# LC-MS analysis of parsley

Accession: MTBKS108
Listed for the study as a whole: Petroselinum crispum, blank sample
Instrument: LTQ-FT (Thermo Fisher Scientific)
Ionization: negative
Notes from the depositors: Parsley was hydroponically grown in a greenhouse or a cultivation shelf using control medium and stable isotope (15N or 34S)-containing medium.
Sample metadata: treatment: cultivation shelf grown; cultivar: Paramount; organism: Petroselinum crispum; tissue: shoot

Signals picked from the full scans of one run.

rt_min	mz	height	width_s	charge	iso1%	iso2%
39.79	757.1831	2.3e4	17	1	37	-
39.82	379.1609	7.1e4	17	-	-	-
39.82	883.3084	5.4e4	17	1	42	12
39.82	869.3300	3.5e4	15	1	47	-
39.82	751.2667	3.0e4	17	1	35	-
39.82	535.1669	2.3e4	17	-	-	-
39.82	877.3920	2.3e4	11	1	38	-
39.85	450.1769	3.6e4	17	-	-	-
39.85	1041.3678	2.9e4	14	1	57	17
39.85	995.4558	2.9e4	13	1	50	19
39.88	863.4135	5.5e4	14	1	36	-
39.88	499.1458	4.3e4	24	1	28	-
39.88	899.3772	2.9e4	14	1	39	-
39.88	909.3248	2.7e4	14	1	39	-
39.88	603.1933	2.4e4	15	1	28	-
39.92	447.1508	1.1e5	14	1	19	-
39.92	649.2347	3.5e4	23	1	32	-
39.92	401.1453	2.8e4	17	-	-	-
39.95	511.1669	3.2e4	24	1	27	-
39.95	869.3658	2.4e4	12	1	44	-
39.95	1001.4088	2.3e4	16	1	35	-
39.99	565.1774	5.8e4	23	1	26	-
39.99	619.1665	3.7e4	14	1	28	-
39.99	829.4085	2.2e4	12	-	-	-
40.02	889.2620	2.4e4	14	1	49	-
40.05	487.0916	5.2e4	18	1	27	-
40.05	589.1773	3.0e4	25	1	26	-
40.05	573.1826	2.9e4	18	1	21	-
40.05	597.2401	2.2e4	14	1	39	-
40.05	377.1817	2.2e4	17	-	-	-
40.05	1047.3217	2.1e4	14	1	52	-
40.08	463.2187	8.2e4	17	1	22	-
40.08	865.3351	6.0e4	14	1	45	-
40.08	485.2241	3.3e4	14	-	-	-
40.08	747.2354	2.4e4	12	-	-	-
40.08	905.2933	2.4e4	11	-	-	-
40.08	1007.3616	2.3e4	12	1	54	-
40.08	526.2144	2.1e4	10	-	-	-
40.12	375.1661	6.2e4	23	1	16	-
40.16	723.3078	1.2e5	13	1	30	7
40.16	749.3602	1.0e5	13	1	35	10
40.16	877.3712	5.3e4	13	1	47	-
40.16	899.3562	4.9e4	11	1	35	-
40.20	775.3030	9.7e4	15	1	40	29
40.20	801.3548	4.3e4	13	1	50	-
40.20	823.3603	3.7e4	15	1	40	-
40.20	859.3244	3.1e4	15	1	50	-
40.20	469.1352	2.4e4	23	-	-	-
40.23	859.4184	4.5e4	13	1	36	-
40.27	413.1454	1.0e5	20	1	15	-
40.27	827.2978	3.8e4	15	1	50	-
40.27	369.1556	3.4e4	20	1	19	-
40.27	793.3142	3.0e4	15	-	-	-
40.27	487.1459	2.3e4	22	-	-	-
40.30	415.1610	7.8e4	24	1	17	-
40.30	693.1673	4.5e4	17	1	34	-
40.30	737.1578	2.7e4	22	1	37	-
40.30	475.1282	2.5e4	26	-	-	-
40.34	845.3094	5.6e4	15	1	42	12
40.34	1103.2759	4.5e4	15	1	50	15
40.34	767.2258	3.7e4	15	1	38	-
40.34	707.3139	3.6e4	32	-	-	-
40.34	745.2566	2.8e4	13	1	29	-
40.34	727.3035	2.6e4	26	-	-	-
40.38	651.2871	4.3e4	34	1	27	-
40.38	525.2195	3.0e4	20	-	-	-
40.41	431.1562	6.6e4	17	1	17	-
40.41	827.3195	3.3e4	29	-	-	-
40.41	707.2414	2.9e4	22	1	40	-
40.41	503.1986	2.7e4	25	-	-	-
40.41	825.2468	2.7e4	9	-	-	-
40.41	677.2302	2.6e4	15	-	-	-
40.41	501.1830	2.2e4	25	-	-	-
40.45	687.3084	1.0e5	15	1	32	8
40.45	503.1775	8.6e4	22	1	24	-
40.45	384.1149	4.4e4	27	1	31	-
40.45	825.3036	2.8e4	37	-	-	-
40.45	614.1855	2.4e4	20	-	-	-
40.45	567.2302	2.3e4	17	-	-	-
40.45	681.2022	2.2e4	17	1	38	-
40.49	843.2580	8.7e4	13	1	42	-
40.49	643.2309	4.4e4	11	-	-	-
40.49	365.1818	3.2e4	17	-	-	-
40.49	449.1668	2.8e4	21	-	-	-
40.49	589.2142	2.8e4	21	1	25	-
40.52	367.1036	8.4e4	26	1	18	-
40.52	629.2459	7.5e4	21	1	29	-
40.52	831.3516	7.1e4	15	1	41	-
40.52	1133.3249	5.7e4	13	1	52	17
40.52	773.3457	4.2e4	15	1	25	-
40.52	875.3211	3.4e4	15	1	43	-
40.52	841.3723	3.1e4	19	1	37	21
40.52	235.1188	2.3e4	25	-	-	-
40.56	823.1942	9.0e4	24	1	37	10
40.56	723.2722	6.0e4	15	1	30	-
40.56	324.1381	2.2e4	25	-	-	-
40.59	819.3506	1.2e5	15	1	34	11
40.59	713.2880	1.0e5	21	1	31	-
40.59	338.0882	5.4e4	29	-	-	-
40.59	849.3044	5.3e4	14	1	38	-
40.59	741.3196	4.9e4	17	1	41	-
40.59	660.2150	4.4e4	12	1	35	-
40.59	451.1824	4.4e4	21	1	20	-
40.59	437.2030	3.6e4	14	1	23	-
40.63	391.1610	1.1e5	100	-	-	-
40.63	739.3038	9.7e4	18	1	34	-
40.63	491.0503	8.2e4	16	1	21	-
40.63	909.3261	3.0e4	16	1	46	-
40.66	869.3664	5.0e4	16	1	48	-
40.66	412.0968	4.8e4	28	1	12	-
40.66	647.2193	4.3e4	16	1	37	-
40.66	715.3037	2.5e4	16	1	33	-
40.69	631.2612	6.0e4	14	1	36	-
40.72	565.2508	2.8e4	26	1	28	-
40.72	829.2790	2.4e4	19	1	38	-
40.72	959.3402	2.3e4	17	1	59	-
40.75	873.3036	5.2e4	26	1	47	-
40.75	757.2563	4.7e4	26	1	35	-
40.75	417.1767	3.8e4	23	-	-	-
40.75	419.1924	3.1e4	21	-	-	-
40.75	393.1767	2.3e4	21	-	-	-
40.79	613.2140	3.1e4	15	1	41	-
40.79	623.1979	3.1e4	23	1	30	-
40.79	549.1828	3.0e4	15	1	26	-
40.79	485.2241	2.7e4	13	-	-	-
40.79	511.1671	2.2e4	23	-	-	-
40.82	807.3291	6.0e4	11	1	36	-
40.82	963.4084	5.3e4	13	1	46	-
40.82	833.3447	4.9e4	13	1	47	-
40.82	865.3351	4.4e4	21	1	45	-
40.82	478.1567	3.0e4	13	-	-	-
40.82	487.1458	2.2e4	19	-	-	-
40.82	451.1376	2.2e4	11	-	-	-
40.84	741.2614	3.5e4	15	1	37	-
40.84	754.2562	2.8e4	11	1	35	-
40.84	567.2662	2.2e4	13	-	-	-
40.87	643.2241	5.6e4	17	1	28	-
40.87	561.2189	4.7e4	13	1	26	-
40.87	325.0929	2.5e4	23	-	-	-
40.87	614.1996	2.3e4	27	-	-	-
40.91	753.2613	2.9e4	11	1	34	-
40.91	516.2303	2.7e4	14	-	-	-
40.94	855.3510	1.0e5	14	1	36	8
40.94	453.2341	9.8e4	18	1	19	-
40.94	607.2608	6.7e4	15	1	24	-
40.94	927.3145	3.1e4	14	1	49	-
40.94	539.2343	2.7e4	12	-	-	-
40.94	455.2132	2.3e4	14	-	-	-
40.97	581.1877	2.8e4	20	-	-	-
40.97	961.4495	2.6e4	12	1	42	-
40.97	895.4027	2.3e4	10	1	34	-
41.01	461.2030	7.4e4	18	1	21	-
41.01	791.3349	3.4e4	28	-	-	-
41.01	463.2186	2.8e4	16	-	-	-
41.01	947.2456	2.7e4	13	1	45	-
41.01	769.3503	2.6e4	15	-	-	-
41.01	524.1987	2.5e4	13	-	-	-
41.01	903.4108	2.4e4	15	1	58	-
41.01	853.3717	2.3e4	20	1	40	-
41.01	307.1399	2.1e4	20	-	-	-
41.04	973.3562	7.1e4	13	1	48	17
41.04	965.3881	4.3e4	18	1	54	21
41.04	799.3035	4.2e4	17	1	38	22
41.04	475.1724	3.5e4	13	-	-	-
41.04	525.2192	2.6e4	24	-	-	-
41.08	951.3348	1.2e5	13	1	50	12
41.08	863.3196	4.6e4	14	1	43	-
41.08	777.2822	3.5e4	17	1	40	-
41.08	761.2667	3.4e4	20	1	39	-
41.08	631.1881	2.7e4	32	1	30	-
41.12	857.3092	7.9e4	12	1	39	-
41.12	513.1615	6.8e4	17	1	30	-
41.12	853.2992	4.5e4	12	1	29	-
41.12	1023.2984	2.9e4	11	1	29	-
41.12	811.2878	2.9e4	14	1	30	-
41.12	408.1511	2.3e4	18	-	-	-
41.12	833.3091	2.2e4	28	1	47	-
41.15	469.1351	8.1e4	18	1	23	-
41.15	683.2554	7.7e4	16	1	32	-
41.15	345.1555	5.3e4	20	1	17	-
41.15	879.4064	3.2e4	12	1	43	-
41.15	833.3664	3.0e4	14	1	36	-
41.15	759.2718	2.9e4	16	1	46	-
41.15	737.3237	2.5e4	35	1	51	-
41.15	579.1934	2.2e4	16	-	-	-
41.18	337.0929	7.9e4	26	1	18	-
41.18	413.1088	7.8e4	26	-	-	-
41.18	717.2608	3.2e4	16	1	40	-
41.18	473.1300	2.6e4	18	-	-	-
41.18	777.3191	2.1e4	16	1	43	-
41.21	433.1352	2.4e4	20	-	-	-
41.24	629.2085	6.6e4	18	1	34	-
41.24	369.1191	3.3e4	24	1	20	-
41.24	731.2766	2.7e4	13	1	39	-
41.24	515.1771	2.1e4	18	-	-	-
41.28	371.0983	1.1e5	22	1	16	-
41.28	393.1767	7.3e4	15	1	19	-
41.28	504.1514	3.9e4	32	-	-	-
41.28	825.3398	3.0e4	15	1	45	-
41.28	577.2506	2.8e4	13	1	27	-
41.28	765.2824	2.7e4	13	1	43	-
41.31	565.2502	3.3e4	25	-	-	-
41.31	867.3508	2.2e4	26	1	37	-
41.34	523.2186	1.2e5	16	1	28	-
41.34	551.2347	4.0e4	14	1	36	-
41.34	431.1923	2.8e4	16	1	21	-
41.37	491.1769	7.3e4	14	1	18	-
41.37	471.2083	3.8e4	14	-	-	-
41.41	785.2508	2.7e4	21	1	42	-
41.47	679.1513	5.5e4	15	1	31	-
41.47	609.1461	5.4e4	14	1	33	-
41.47	439.2185	3.9e4	14	-	-	-
41.47	681.1670	2.7e4	21	1	36	-
41.50	757.2771	6.6e4	12	1	27	-
41.50	463.2187	6.1e4	14	1	21	-
41.50	546.1289	4.0e4	12	1	24	-
41.50	607.2610	3.3e4	16	-	-	-
41.50	797.3461	2.2e4	12	1	36	-
41.50	303.0907	2.1e4	19	-	-	-
41.54	377.1818	9.6e4	18	1	17	-
41.54	433.2080	4.1e4	14	-	-	-
41.54	381.1919	4.1e4	18	1	15	-
41.54	593.2086	3.4e4	40	1	44	-
41.54	465.2343	2.7e4	23	-	-	-
41.54	809.2873	2.3e4	16	1	41	-
41.57	765.3189	9.8e4	12	1	34	12
41.57	1037.3738	3.9e4	10	-	-	-
41.60	791.3359	1.1e5	14	1	41	12
41.60	493.1930	7.6e4	16	1	21	-
41.60	707.2925	7.1e4	12	1	39	-
41.60	629.1914	3.7e4	14	1	35	-
41.60	651.2455	2.9e4	30	-	-	-
41.60	833.3094	2.2e4	17	-	-	-
41.63	657.2764	1.1e5	10	1	38	-
41.63	713.3035	5.4e4	28	1	33	-
41.63	877.3362	4.1e4	13	1	47	-
41.63	641.3032	3.5e4	14	1	28	-
41.63	365.0514	3.0e4	34	-	-	-
41.63	561.1469	2.7e4	23	-	-	-
41.63	367.1035	2.5e4	28	-	-	-
41.63	1089.3853	2.3e4	11	-	-	-
41.67	705.2623	1.0e5	15	1	30	-
41.67	423.1302	3.1e4	17	-	-	-
41.67	647.2897	2.9e4	22	-	-	-
41.71	823.3263	2.8e4	20	1	39	-
41.71	887.2483	2.3e4	22	1	76	-
41.74	871.3252	4.5e4	15	1	29	-
41.74	675.1523	3.7e4	25	-	-	-
41.74	717.2622	3.7e4	22	-	-	-
41.74	841.3159	3.3e4	11	1	32	-
41.74	941.3895	2.7e4	9	-	-	-
41.74	849.2777	2.3e4	11	1	35	-
41.74	845.0868	2.2e4	38	-	-	-
41.74	459.1879	2.2e4	17	-	-	-
41.78	327.0975	6.7e4	23	1	16	-
41.78	130.2410	5.9e4	13	-	-	-
41.78	849.3782	3.7e4	11	1	38	-
41.78	453.2348	3.5e4	16	-	-	-
41.78	689.1499	3.0e4	27	1	32	-
41.78	777.3201	2.9e4	16	-	-	-
41.78	789.7011	2.7e4	19	-	-	-
41.78	613.6961	2.5e4	40	-	-	-
41.78	1105.5707	2.3e4	17	-	-	-
41.82	742.2662	1.1e5	27	-	-	-
41.82	827.2636	7.9e4	20	1	38	-
41.82	962.2550	5.5e4	31	-	-	-
41.82	967.4332	5.3e4	31	-	-	-
41.82	748.6493	4.6e4	33	-	-	-
41.82	614.2245	4.4e4	9	-	-	-
41.82	552.8019	3.3e4	16	-	-	-
41.82	789.7136	3.1e4	18	-	-	-
41.82	777.2832	2.9e4	14	1	34	-
41.82	871.4209	2.8e4	14	-	-	-
41.82	325.0851	2.7e4	20	-	-	-
41.82	966.1334	2.5e4	29	-	-	-
41.82	1031.2158	2.4e4	25	-	-	-
41.82	943.3846	2.4e4	14	-	-	-
41.82	1015.2527	2.4e4	20	1	45	-
41.82	502.5488	2.3e4	16	-	-	-
41.82	847.2900	2.3e4	11	-	-	-
41.82	796.2887	2.3e4	14	-	-	-
41.82	877.3732	2.3e4	18	-	-	-
41.82	651.1440	2.2e4	18	1	43	-
41.82	520.7189	2.2e4	35	-	-	-
41.82	651.2558	2.2e4	18	1	54	-
41.86	799.2688	9.0e4	18	1	40	-
41.86	845.3476	7.3e4	14	1	37	-
41.86	652.1814	5.5e4	21	1	42	-
41.86	977.2968	4.4e4	21	1	47	-
41.86	739.2115	4.4e4	21	1	40	-
41.86	743.2567	4.1e4	16	1	39	-
41.86	652.2168	2.9e4	21	-	-	-
41.86	459.1150	2.8e4	29	-	-	-
41.86	479.8522	2.6e4	36	-	-	-
41.86	559.4526	2.4e4	31	-	-	-
41.86	655.1449	2.2e4	18	-	-	-
41.86	561.6373	2.2e4	26	-	-	-
41.86	473.1672	2.1e4	18	-	-	-
41.89	589.1783	1.2e5	20	1	31	-
41.89	769.2210	1.1e5	20	1	31	9
41.89	417.1772	1.0e5	23	1	21	-
41.89	893.3113	7.1e4	16	1	59	-
41.89	841.2426	4.7e4	14	1	38	-
41.89	1124.1285	4.4e4	35	-	-	-
41.89	1120.6250	4.3e4	35	-	-	-
41.89	614.2077	4.2e4	14	-	-	-
41.89	835.3631	4.1e4	18	1	54	-
41.89	757.2572	4.0e4	35	-	-	-
41.89	1122.3743	3.8e4	35	-	-	-
41.89	690.9813	3.8e4	11	-	-	-
41.89	1069.3821	3.7e4	14	1	59	-
41.89	1127.6537	3.6e4	35	-	-	-
41.89	704.1060	3.4e4	27	-	-	-
41.89	325.0976	3.4e4	25	-	-	-
41.89	673.1761	3.3e4	27	-	-	-
41.89	552.7877	2.9e4	27	-	-	-
41.89	1125.8884	2.8e4	36	-	-	-
41.89	789.6869	2.8e4	23	-	-	-
41.89	651.2284	2.8e4	21	1	32	-
41.89	483.7254	2.8e4	36	-	-	-
41.89	1105.5506	2.7e4	22	-	-	-
41.89	731.2780	2.7e4	20	1	44	-
41.89	1015.3706	2.6e4	18	1	62	-
41.89	1348.9410	2.6e4	38	-	-	-
41.89	674.4885	2.5e4	36	-	-	-
41.89	651.2343	2.4e4	21	1	44	-
41.89	648.0640	2.3e4	16	-	-	-
41.89	651.3845	2.2e4	18	-	-	-
41.89	480.1729	2.2e4	25	-	-	-
41.93	419.1928	9.3e4	23	1	23	-
41.93	861.2842	8.7e4	18	1	43	-
41.93	837.3419	4.7e4	29	1	33	-
41.93	441.1983	4.6e4	22	-	-	-
41.93	373.1873	4.1e4	18	-	-	-
41.93	1035.2659	4.0e4	14	1	55	-
41.93	614.1957	3.5e4	19	-	-	-
41.93	857.2747	3.5e4	23	1	37	-
41.93	690.9678	3.1e4	17	-	-	-
41.93	507.1725	2.9e4	29	-	-	-
41.93	871.2535	2.4e4	24	-	-	-
41.93	861.2109	2.4e4	14	-	-	-
41.93	879.3881	2.2e4	46	-	-	-
41.97	667.1887	1.0e5	18	1	32	-
41.97	923.3210	8.4e4	14	1	42	-
41.97	515.1413	2.9e4	14	-	-	-
41.97	552.7779	2.6e4	12	-	-	-
41.97	755.2779	2.4e4	21	-	-	-
41.97	613.2149	2.3e4	20	-	-	-
41.97	709.1630	2.2e4	15	-	-	-
41.97	909.3260	2.2e4	16	1	46	-
42.01	473.2034	4.5e4	17	-	-	-
42.01	829.2789	3.9e4	13	1	35	-
42.01	1009.2853	3.4e4	11	1	36	-
42.01	427.1977	3.4e4	18	-	-	-
42.01	471.2089	2.6e4	15	-	-	-
42.01	889.3740	2.5e4	18	-	-	-
42.01	805.3147	2.4e4	24	-	-	-
42.01	1051.2969	2.3e4	9	-	-	-
42.05	883.2886	9.8e4	13	1	43	-
42.05	367.1035	8.5e4	29	1	24	-
42.05	643.2243	7.6e4	15	1	34	-
42.05	719.2774	6.9e4	15	1	35	-
42.05	471.1876	6.5e4	21	1	22	-
42.05	859.3618	4.6e4	13	1	42	-
42.05	581.1883	3.0e4	17	1	34	-
42.05	933.2314	3.0e4	16	1	44	-
42.05	475.2190	2.3e4	13	-	-	-
42.08	823.1943	7.6e4	12	1	37	-
42.08	866.2732	4.0e4	12	1	37	-
42.08	779.3140	2.1e4	12	1	52	-
42.11	783.2354	5.7e4	13	1	33	-
42.11	579.2660	5.7e4	12	1	32	-
42.11	791.3357	4.5e4	16	1	48	-
42.11	749.1938	3.2e4	23	-	-	-
42.11	454.1719	3.2e4	14	1	26	-
42.11	655.2613	2.9e4	43	1	34	-
42.11	767.2770	2.7e4	16	1	37	-
42.14	607.1307	8.4e4	13	1	29	-
42.14	557.1877	7.1e4	15	1	32	-
42.14	593.2090	5.3e4	23	1	33	-
42.14	439.1822	3.8e4	15	1	29	-
42.14	667.2243	3.1e4	17	1	33	-
42.14	523.1672	2.6e4	19	-	-	-
42.14	671.2558	2.3e4	17	-	-	-
42.17	337.0930	9.1e4	21	1	18	-
42.17	499.2188	4.7e4	13	1	25	-
42.17	841.2053	4.0e4	13	1	35	-
42.17	547.1672	2.5e4	15	-	-	-
42.17	715.2457	2.4e4	21	1	32	-
42.20	935.2470	7.7e4	13	1	36	12
42.20	829.3503	6.1e4	13	1	39	-
42.20	387.1296	5.4e4	15	1	20	-
42.20	519.1722	5.2e4	15	1	24	-
42.20	981.2896	3.0e4	11	1	43	-
42.20	709.2351	3.0e4	15	1	37	-
42.20	875.3205	2.2e4	22	1	46	-
42.23	375.1660	8.6e4	17	1	22	-
42.23	759.2933	6.5e4	11	1	27	9
42.23	441.1766	5.6e4	15	1	25	-
42.23	345.1555	5.2e4	17	1	16	-
